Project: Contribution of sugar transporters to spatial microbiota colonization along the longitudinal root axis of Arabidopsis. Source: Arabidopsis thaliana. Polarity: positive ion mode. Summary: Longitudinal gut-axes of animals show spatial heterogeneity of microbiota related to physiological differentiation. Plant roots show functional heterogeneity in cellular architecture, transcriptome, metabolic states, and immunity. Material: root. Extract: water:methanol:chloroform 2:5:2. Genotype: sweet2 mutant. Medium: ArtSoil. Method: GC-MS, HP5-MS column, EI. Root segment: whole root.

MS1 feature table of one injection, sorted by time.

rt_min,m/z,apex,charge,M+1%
5.13,178.1,9.0e3,1,19
5.15,102.0,4.2e3,-,-
5.15,192.0,1.4e4,1,23
5.15,138.0,1.1e4,-,-
5.15,162.0,1.1e4,-,-
5.15,137.0,1.1e4,-,-
5.15,94.5,1.1e4,-,-
5.15,166.0,1.0e4,1,15
5.15,208.0,7.8e3,1,21
5.15,81.0,7.5e3,-,-
5.15,115.0,5.2e3,-,-
5.15,156.1,3.8e3,-,-
5.15,121.0,3.8e3,-,-
5.15,139.0,3.0e3,-,-
5.15,122.9,1.8e3,-,-
5.16,64.0,1.4e4,-,-
5.16,99.1,7.5e3,-,-
5.16,141.0,5.6e3,-,-
5.16,157.0,4.7e3,-,-
5.16,111.0,4.5e3,-,-
5.18,98.1,8.7e3,-,-
5.19,89.0,1.2e4,-,-
5.19,159.0,1.2e4,1,17
5.22,221.0,2.0e3,-,-
5.26,173.1,3.1e3,-,-
5.27,191.1,1.6e4,1,18
5.27,117.0,1.4e4,-,-
5.27,178.0,1.9e3,-,-
5.29,113.1,8.0e3,-,-
5.29,99.1,4.4e3,-,-
5.32,204.1,6.5e3,-,-
5.32,189.0,3.0e3,-,-
5.32,205.0,1.8e3,-,-
5.33,159.1,1.6e4,1,19
5.33,129.0,2.6e3,-,-
5.33,145.0,1.8e3,-,-
5.33,140.0,1.4e4,1,14
5.33,116.0,2.8e3,-,-
5.34,120.0,1.2e4,-,-
5.34,198.0,1.8e3,-,-
